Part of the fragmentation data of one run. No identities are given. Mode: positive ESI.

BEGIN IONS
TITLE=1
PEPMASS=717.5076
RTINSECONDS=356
115.0720 534
117.0863 978
175.1290 519
186.1224 999
215.1446 945
244.1632 579
273.1863 819
302.2100 513
389.2498 467
505.3322 469
END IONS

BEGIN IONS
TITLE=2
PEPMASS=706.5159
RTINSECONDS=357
108.0814 522
117.0870 899
137.1026 770
166.1249 498
175.1314 999
204.1543 426
233.1752 723
262.1968 389
291.2162 336
365.1341 559
END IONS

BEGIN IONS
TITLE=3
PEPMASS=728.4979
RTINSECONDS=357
117.0879 64
137.1011 42
166.1232 35
175.1315 79
233.1701 35
724.9672 88
725.5178 53
726.0197 48
726.5127 38
728.4962 999
END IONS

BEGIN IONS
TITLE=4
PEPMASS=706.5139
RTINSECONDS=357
108.0810 297
115.0707 374
117.0861 550
137.1032 635
166.1244 193
175.1299 999
204.1503 540
233.1728 824
291.2116 371
365.1340 578
END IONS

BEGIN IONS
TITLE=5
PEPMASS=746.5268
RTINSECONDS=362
117.0870 497
175.1282 453
186.1237 592
215.1406 358
233.1732 391
244.1643 529
273.1820 429
302.2074 358
743.5222 381
744.8440 999
END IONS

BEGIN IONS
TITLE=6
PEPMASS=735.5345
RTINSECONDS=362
99.0744 647
108.0799 352
117.0867 862
137.1044 588
175.1317 999
195.1466 317
204.1517 418
233.1759 468
337.1057 416
733.5400 534
END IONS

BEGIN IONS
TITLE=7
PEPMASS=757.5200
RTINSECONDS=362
117.0866 104
175.1281 55
273.1851 56
337.1017 45
445.2328 53
753.5463 79
754.4913 41
754.5397 48
755.5674 123
757.5178 999
END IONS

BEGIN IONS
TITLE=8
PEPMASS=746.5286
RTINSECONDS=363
117.0861 999
175.1307 854
186.1196 632
215.1444 560
244.1638 805
273.1850 662
389.2541 590
505.3320 495
563.3737 465
744.8472 872
END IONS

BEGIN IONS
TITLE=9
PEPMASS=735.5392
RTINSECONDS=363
99.0757 307
101.0914 271
108.0818 406
115.0709 350
117.0870 986
166.1253 350
175.1295 848
204.1528 575
233.1731 999
262.1957 322
END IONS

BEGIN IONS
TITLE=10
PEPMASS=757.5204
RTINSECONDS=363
117.0868 23
175.1283 21
197.1132 21
389.2454 24
753.4704 18
754.5110 41
755.0377 68
755.5642 38
755.6006 24
757.5178 999
END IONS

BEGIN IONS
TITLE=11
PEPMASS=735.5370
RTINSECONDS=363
99.0759 316
108.0808 619
117.0879 732
137.1028 758
166.1241 475
175.1307 999
204.1514 647
233.1747 888
262.1963 335
291.2146 421
END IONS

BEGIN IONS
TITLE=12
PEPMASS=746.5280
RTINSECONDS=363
99.0745 386
117.0862 741
175.1310 459
186.1220 999
215.1416 629
244.1670 639
302.2052 408
331.2191 375
447.2942 362
744.8415 723
END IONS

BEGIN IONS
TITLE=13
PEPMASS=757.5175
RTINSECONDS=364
117.0867 28
157.1192 26
175.1307 21
186.1219 24
215.1453 21
447.2851 24
679.4800 23
755.0362 37
755.5500 75
757.5182 999
END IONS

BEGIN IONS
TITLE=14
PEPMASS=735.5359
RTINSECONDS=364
108.0807 571
117.0870 452
137.1034 633
166.1251 314
175.1303 865
195.1445 300
204.1517 473
233.1734 999
262.1936 514
291.2162 461
END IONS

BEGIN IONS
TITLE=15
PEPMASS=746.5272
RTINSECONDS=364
175.1297 690
186.1217 733
215.1423 572
233.1750 457
244.1653 608
273.1862 999
505.3335 604
563.3753 537
679.4583 462
744.8434 753
END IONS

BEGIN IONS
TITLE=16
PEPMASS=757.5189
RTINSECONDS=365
157.0986 16
186.1238 20
337.1029 24
448.2957 15
737.4982 21
754.5382 22
755.0330 39
755.5092 46
755.5702 29
757.5182 999
END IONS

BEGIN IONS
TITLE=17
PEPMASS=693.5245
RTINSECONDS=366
137.1003 123
671.5071 260
672.0235 470
672.5112 192
673.0127 204
681.0288 227
681.5192 125
690.4923 246
691.4995 236
693.5205 999
END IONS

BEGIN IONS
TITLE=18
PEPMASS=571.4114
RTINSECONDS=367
115.1066 846
173.1527 437
185.1269 749
231.1951 291
264.2649 278
317.1716 999
337.1040 458
552.5036 520
568.4521 305
569.4310 978
END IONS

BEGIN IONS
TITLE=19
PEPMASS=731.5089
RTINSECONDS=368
99.0749 574
115.0708 875
117.0872 999
137.1037 617
157.1185 469
166.1250 724
175.1295 450
215.1426 786
233.1719 800
621.4140 458
END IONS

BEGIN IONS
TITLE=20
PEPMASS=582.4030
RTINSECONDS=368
101.0889 59
132.0968 54
137.0914 54
544.4919 53
561.4961 63
562.5190 84
579.4226 111
579.6586 62
580.4308 119
582.4012 999
END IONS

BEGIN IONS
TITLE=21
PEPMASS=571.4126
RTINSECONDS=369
81.0261 719
101.0940 230
115.1068 344
117.0884 322
173.1509 457
185.1330 847
232.1900 244
243.1737 468
317.1768 542
569.4408 999
END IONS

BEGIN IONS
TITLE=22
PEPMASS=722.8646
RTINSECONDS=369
99.0759 197
108.0794 300
115.0690 308
117.0869 999
157.1203 260
166.1250 293
175.1316 920
195.1465 256
233.1707 516
291.2197 219
END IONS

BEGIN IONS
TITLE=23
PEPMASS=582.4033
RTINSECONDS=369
167.1027 96
243.2183 77
287.1991 77
558.0211 146
561.5009 121
579.3489 90
579.4200 106
579.4892 83
579.9231 115
582.4020 999
END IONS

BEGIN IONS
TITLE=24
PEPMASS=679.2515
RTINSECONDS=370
337.1040 477
338.1048 125
365.1350 999
366.1401 277
367.1381 59
677.4872 185
END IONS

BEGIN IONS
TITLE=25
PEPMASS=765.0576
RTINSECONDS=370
99.0761 288
108.0821 344
115.0699 421
117.0865 789
157.1191 371
175.1291 970
204.1522 436
233.1729 999
262.1935 464
291.2191 397
END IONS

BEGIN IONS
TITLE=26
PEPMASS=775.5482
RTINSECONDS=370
117.0865 486
157.0991 431
175.1305 527
186.1195 999
215.1416 634
233.1718 458
244.1628 450
447.2961 458
563.3763 584
679.4595 513
END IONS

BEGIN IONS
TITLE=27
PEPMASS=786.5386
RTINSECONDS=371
184.0686 45
365.1397 247
782.5754 44
783.5469 90
783.5994 131
783.8690 93
784.0825 72
784.5463 79
784.5927 89
786.5399 999
END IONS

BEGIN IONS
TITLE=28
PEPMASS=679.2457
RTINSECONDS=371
337.1041 483
338.1070 163
365.1360 999
366.1391 249
367.1399 55
496.3308 50
603.4420 64
677.4644 73
677.4981 115
END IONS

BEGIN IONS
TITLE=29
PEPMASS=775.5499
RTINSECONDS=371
117.0864 762
157.1004 534
175.1296 750
186.1212 999
215.1440 616
233.1718 620
244.1613 695
273.1867 758
302.2057 469
447.2969 541
END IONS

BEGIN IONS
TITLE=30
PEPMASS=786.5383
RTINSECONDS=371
175.1319 27
233.1762 34
365.1340 48
366.1425 31
447.2788 25
783.5402 34
783.5973 57
784.0633 51
784.5653 53
786.5394 999
END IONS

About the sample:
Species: Homo sapiens
Acquired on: maXis
Material: skin
Clinical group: healthy
Title: DrugMetabolism
MassIVE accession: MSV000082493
